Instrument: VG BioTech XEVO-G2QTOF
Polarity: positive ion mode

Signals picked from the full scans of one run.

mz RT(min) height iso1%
603.283 4.85 1.7e3 48
128.952 4.86 1.0e3 -
141.959 4.86 1.1e3 -
649.288 4.91 4.6e3 -
241.619 4.91 1.9e3 -
526.220 4.91 3.0e3 36
650.291 4.92 1.6e3 -
482.230 4.92 1.5e3 34
191.143 4.95 8.9e2 -
209.155 4.96 9.0e2 11
191.144 5.03 1.6e3 21
314.605 5.11 9.1e2 31
619.277 5.11 1.5e4 40
573.271 5.12 2.0e3 35
575.287 5.12 1.8e3 35
635.273 5.12 1.3e3 33
601.267 5.12 1.3e3 -
620.275 5.16 9.2e2 -
342.263 5.16 1.1e3 31
355.117 5.17 1.3e3 28
325.107 5.18 2.6e3 23
191.143 5.35 1.1e3 -
179.107 5.47 1.2e3 12
161.097 5.48 1.4e3 -
525.195 5.48 1.1e3 -
543.207 5.49 9.9e2 29
191.144 5.49 1.6e3 -
130.967 5.74 1.5e3 8
141.959 5.80 1.1e3 -
615.243 5.85 8.8e2 -
186.958 5.93 1.8e3 -
182.986 5.98 1.0e3 -
116.072 6.08 8.5e2 -
89.507 6.10 8.9e2 -
186.957 6.21 2.1e3 -
89.507 6.28 9.5e2 -
158.962 6.28 5.0e3 -
184.984 6.55 8.5e2 -
116.071 6.61 8.5e2 -
227.127 6.67 1.1e3 -
184.986 6.72 9.3e2 -
184.986 6.86 9.4e2 -
90.506 6.88 8.6e2 -
111.522 6.92 9.0e2 -
89.507 7.02 9.7e2 -
111.522 7.03 9.0e2 -
228.196 7.06 1.3e3 17
90.507 7.09 8.9e2 -
141.958 7.14 8.6e2 -
90.507 7.19 9.3e2 -
111.522 7.22 8.4e2 -
184.986 7.35 9.5e2 11
90.506 7.36 9.7e2 -
182.986 7.39 9.5e2 -
184.986 7.43 1.0e3 -
90.507 7.47 1.0e3 -
111.522 7.50 9.4e2 -
89.507 7.52 9.0e2 -
110.021 7.66 2.8e3 -
182.986 7.70 8.7e2 -
111.521 7.71 8.5e2 -
89.507 7.71 9.3e2 -
149.024 7.72 6.7e3 -
130.967 7.74 9.6e2 -
177.055 7.74 5.8e3 -
245.078 7.74 1.5e3 22
490.293 7.82 1.0e3 28
90.505 7.91 8.8e2 -
490.293 7.98 1.7e3 -
184.986 7.99 1.2e3 -
90.506 8.09 1.1e3 -
90.507 8.21 1.4e3 -
90.507 8.51 1.3e3 -
111.522 8.55 1.2e3 -
518.325 8.75 2.2e3 29
181.124 8.86 1.2e3 -
213.149 8.86 8.9e2 -
111.522 8.88 1.5e3 -
476.278 8.92 4.1e3 -
477.282 8.93 1.1e3 -
520.333 8.95 1.6e3 -
452.243 8.96 9.2e2 -
492.273 8.96 9.9e2 40
518.325 8.96 2.3e4 30
287.627 8.97 1.1e3 24
286.626 8.97 9.0e2 -
518.324 9.08 9.8e2 -
112.520 9.18 9.0e2 -
478.292 9.39 9.7e2 -
520.341 9.40 2.0e3 -
200.202 9.41 2.7e3 -
91.505 9.46 8.6e2 -
186.982 9.46 9.0e2 -
186.982 9.51 9.3e2 -
112.519 9.53 9.5e2 -
478.293 9.58 4.5e3 -
479.297 9.59 1.1e3 -
522.349 9.61 1.0e3 16
288.635 9.61 9.2e2 -
520.340 9.62 1.5e4 34
452.242 9.63 9.7e2 -
186.983 9.68 1.0e3 -
91.505 9.69 8.5e2 -
186.982 9.74 9.0e2 -
204.139 9.77 8.6e2 -
186.983 9.85 1.1e3 -
91.504 9.89 8.4e2 -
91.505 9.93 9.5e2 -
186.983 10.02 1.2e3 -
223.989 10.04 9.0e2 -
90.508 10.06 2.0e3 -
140.996 10.06 9.7e2 -
91.505 10.07 1.0e3 -
436.283 10.09 1.8e3 -
454.293 10.09 1.9e4 26
297.648 10.12 1.1e3 -
496.340 10.13 4.9e4 32
297.147 10.13 3.3e3 -
240.101 10.13 8.7e2 -
524.301 10.13 1.3e3 -
296.149 10.13 1.1e3 -
298.145 10.14 1.5e3 -
91.506 10.18 9.5e2 -
91.505 10.20 1.0e3 -
186.983 10.21 1.2e3 -
185.118 10.22 1.1e3 17
129.055 10.22 2.0e3 11
281.174 10.22 1.5e3 -
259.192 10.22 1.4e3 -
111.045 10.23 1.0e3 -
522.355 10.30 1.2e3 -
112.520 10.31 1.5e3 -
91.506 10.33 9.6e2 -
223.990 10.35 9.0e2 -
149.024 10.41 4.5e3 13
140.996 10.41 9.1e2 -
284.913 10.45 8.7e2 -
113.018 10.45 1.4e3 -
90.502 10.48 9.6e2 -
112.520 10.55 1.4e3 -
140.996 10.61 1.1e3 -
90.507 10.61 2.8e3 -
141.984 10.61 1.0e3 -
111.021 10.63 1.6e4 -
111.522 10.64 2.3e3 -
184.987 10.64 2.7e3 9
284.912 10.64 8.7e2 -
91.505 10.65 1.1e3 -
223.990 10.65 1.1e3 -
112.019 10.65 7.3e3 -
139.989 10.65 2.2e3 -
284.912 10.67 8.5e2 -
90.507 10.78 1.5e3 -
575.504 10.84 8.6e2 -
261.222 10.84 2.3e3 -
353.269 10.85 5.7e3 30
639.283 10.88 1.2e3 33
199.171 10.89 1.7e3 17
403.234 10.89 1.2e3 21
111.118 10.90 1.8e3 14
279.095 10.93 1.1e3 19
655.278 10.93 2.6e3 -
656.282 10.94 1.2e3 37
607.256 10.94 2.5e3 43
149.024 10.95 3.0e3 -
171.150 10.96 1.9e3 -
228.233 10.96 1.0e3 -
338.342 10.97 1.6e3 -
114.092 10.97 9.3e2 -
556.443 10.97 1.2e3 32
280.263 10.98 5.8e3 21
187.127 10.98 8.9e2 -
245.226 10.98 1.2e3 -
263.237 10.98 2.6e3 26
512.416 10.99 1.8e3 -
570.455 10.99 1.0e3 -
468.387 10.99 2.2e3 28
382.250 10.99 1.0e3 -
197.117 10.99 9.7e2 -
317.212 10.99 9.6e2 -
299.199 10.99 9.0e2 20
181.122 10.99 7.8e3 14
599.408 10.99 6.4e3 45
451.362 10.99 1.0e3 -
315.194 10.99 9.8e2 -
316.201 10.99 9.2e2 -
407.258 10.99 8.6e2 42
163.112 10.99 2.4e3 13
496.421 10.99 1.4e3 31
435.288 11.00 2.3e3 24
113.108 11.00 8.9e2 -
452.393 11.00 2.0e3 35
424.362 11.00 2.0e3 26
170.097 11.00 1.4e3 19
363.309 11.01 3.3e3 31
407.336 11.01 2.2e3 -
408.367 11.01 2.4e3 28
377.328 11.01 1.4e3 -
319.284 11.01 2.1e3 -
364.339 11.01 1.1e3 -
333.299 11.01 8.6e2 -
99.093 11.02 1.7e3 -
614.484 11.03 1.1e3 -
101.072 11.03 1.9e3 -
207.160 11.03 1.3e3 -
139.124 11.03 8.4e2 -
381.242 11.04 3.0e3 35
570.459 11.04 1.6e3 -
315.196 11.04 1.2e3 -
279.093 11.04 1.0e3 -
618.428 11.04 1.1e3 36
615.405 11.05 5.6e3 -
144.983 11.05 3.0e3 -
526.432 11.05 2.6e3 29
631.401 11.05 8.4e2 63
661.412 11.05 1.4e3 -
587.411 11.05 1.1e3 -
407.259 11.05 9.2e2 -
599.410 11.05 1.6e4 46
482.405 11.05 2.2e3 -
662.418 11.05 1.7e3 39
554.464 11.05 1.3e3 28
597.395 11.05 1.2e3 -
617.418 11.05 4.5e3 36
616.410 11.05 4.0e3 -
645.416 11.05 1.2e3 47
510.437 11.05 2.3e3 29
581.399 11.05 1.4e3 -
167.108 11.06 1.3e3 21
146.981 11.06 1.5e3 -
421.353 11.06 1.8e3 -
633.416 11.06 9.8e2 -
233.155 11.06 8.5e2 -
465.379 11.06 8.6e2 -
466.411 11.07 2.8e3 30
422.385 11.08 2.2e3 26
377.327 11.08 1.9e3 35
438.379 11.08 1.6e3 -
333.301 11.08 8.7e2 -
526.432 11.12 1.6e3 -
467.412 11.12 8.4e2 -
438.378 11.13 1.1e3 -
377.326 11.14 1.3e3 -
333.300 11.14 8.4e2 -
600.414 11.18 9.4e2 25
599.412 11.18 2.4e3 -
621.272 11.19 3.7e4 44
1241.533 11.19 8.2e3 84
256.265 11.19 1.9e3 -
270.281 11.22 3.5e3 20
620.266 11.23 3.1e3 -
282.281 11.23 1.6e4 24
265.255 11.23 9.7e2 -
101.072 11.24 1.3e3 -
599.413 11.27 1.5e3 37
593.277 11.27 6.3e3 40
592.270 11.28 1.8e3 -
622.266 11.29 1.1e3 -
620.269 11.32 1.0e3 -
600.411 11.35 9.0e2 19
599.410 11.35 2.1e3 -
384.348 11.40 2.7e3 27
338.342 11.40 9.3e3 24
599.411 11.45 2.0e3 50
273.168 11.49 9.2e2 -
638.273 11.52 8.7e2 -
608.236 11.52 1.5e3 -
651.284 11.52 2.4e3 -
606.285 11.53 6.8e3 -
607.292 11.53 1.2e5 41
1213.574 11.53 1.4e4 84
639.282 11.53 2.5e3 36
621.271 11.53 1.0e3 -
655.278 11.53 3.4e3 -
622.280 11.53 2.8e3 58
1216.580 11.53 1.5e3 -
656.281 11.54 1.5e3 -
652.286 11.54 1.1e3 -
671.272 11.54 9.1e2 -
1212.565 11.55 1.1e3 -
310.311 11.60 1.3e3 -
284.295 11.61 1.8e3 -
229.142 11.66 1.5e3 -
413.266 11.67 1.5e3 26
167.035 11.68 1.6e3 15
391.284 11.68 7.3e3 34
279.160 11.68 1.2e3 28
429.241 11.68 1.1e3 23
149.024 11.69 4.4e3 7
371.316 11.72 1.6e3 27
393.298 11.73 8.9e2 -
101.072 11.74 1.1e3 -
279.094 11.75 8.7e2 -
793.563 11.77 1.0e3 -
769.489 11.78 1.4e3 55
765.535 11.78 1.4e3 -
585.453 11.78 4.0e3 -
834.574 11.78 1.1e3 59
792.562 11.78 1.9e3 -
766.521 11.78 8.9e2 -
764.532 11.79 2.9e3 -
586.456 11.79 1.9e3 -
785.461 11.79 1.3e3 -
793.570 11.79 1.0e3 -
769.473 11.80 9.8e2 -
606.284 11.81 1.1e3 -
273.168 11.83 1.3e3 -
606.284 11.87 9.2e2 -
273.169 11.97 1.2e3 16
279.094 11.97 8.4e2 23
229.142 12.00 1.3e3 -
273.168 12.00 1.2e3 -
338.342 12.08 1.3e4 28
273.170 12.13 9.2e2 -
229.140 12.16 1.0e3 -
146.982 12.20 9.4e2 -
229.142 12.20 1.2e3 -
273.168 12.26 1.3e3 18
229.142 12.31 1.3e3 -
610.185 12.32 1.2e3 -
273.167 12.40 1.1e3 27
229.142 12.48 1.4e3 -
130.159 12.56 1.1e3 9
182.191 12.57 9.0e2 -
103.132 12.57 1.0e3 -
102.128 12.58 1.1e4 -
190.988 12.59 8.5e2 -
103.956 12.59 3.1e3 -
232.015 12.59 1.6e3 18
105.955 12.59 1.4e3 -
144.983 12.60 2.2e4 6
102.092 12.64 9.1e2 -
215.127 12.76 1.1e3 -
229.142 12.76 3.1e3 13
273.168 12.76 2.0e3 23
232.015 12.77 1.0e3 -
286.907 12.77 2.3e3 -
284.912 12.78 5.8e3 -
243.885 12.78 2.5e3 -
88.077 12.78 1.4e3 -
145.984 12.78 8.9e2 -
184.986 12.78 7.7e4 8
140.996 12.78 2.5e4 4
139.988 12.78 2.5e4 -
143.959 12.78 1.7e4 -
141.984 12.78 1.0e4 -
145.955 12.78 6.6e3 10
188.979 12.78 4.7e3 7
158.097 12.78 1.2e3 -
101.965 12.78 1.0e3 -
182.024 12.78 8.7e2 -
959.571 12.78 4.7e3 53
365.106 12.78 4.2e3 12
99.970 12.78 2.9e3 -
960.571 12.78 2.7e3 48
931.539 12.78 2.1e3 65
217.997 12.78 1.9e3 -
125.973 12.78 1.7e3 -
975.547 12.78 1.3e3 73
98.962 12.78 1.2e3 -
85.077 12.78 9.6e2 -
954.612 12.78 1.2e3 76
381.081 12.78 1.1e3 -
116.071 12.78 3.5e3 11
613.484 12.78 1.9e3 43
585.453 12.78 1.8e3 -
343.924 12.78 1.0e3 -
182.963 12.79 4.8e3 16
498.257 12.79 2.1e3 33
646.297 12.79 1.6e3 -
445.050 12.79 1.3e3 -
484.243 12.79 1.0e3 -
223.989 12.79 6.1e3 21
497.761 12.79 2.1e3 -
575.505 12.79 1.8e3 -
564.270 12.79 1.5e3 52
313.907 12.79 1.1e3 -
335.151 12.79 2.0e3 14
483.244 12.79 1.5e3 46
304.895 12.79 1.1e3 -
291.890 12.79 3.2e3 -
302.899 12.79 1.9e3 -
645.294 12.79 1.7e3 66
167.013 12.79 1.4e3 -
498.760 12.79 1.3e3 -
659.365 12.79 1.2e3 44
111.522 12.79 1.0e4 -
497.258 12.79 3.6e3 -
114.017 12.79 1.8e3 -
181.989 12.79 1.5e3 -
125.987 12.79 1.2e3 -
113.519 12.79 1.0e3 -
153.960 12.79 9.1e2 -
288.895 12.79 9.0e2 -
111.021 12.80 8.6e4 -
112.019 12.80 3.7e4 -
90.507 12.80 1.6e4 -
91.505 12.80 6.7e3 -
112.520 12.80 6.3e3 -
293.886 12.80 2.6e3 -
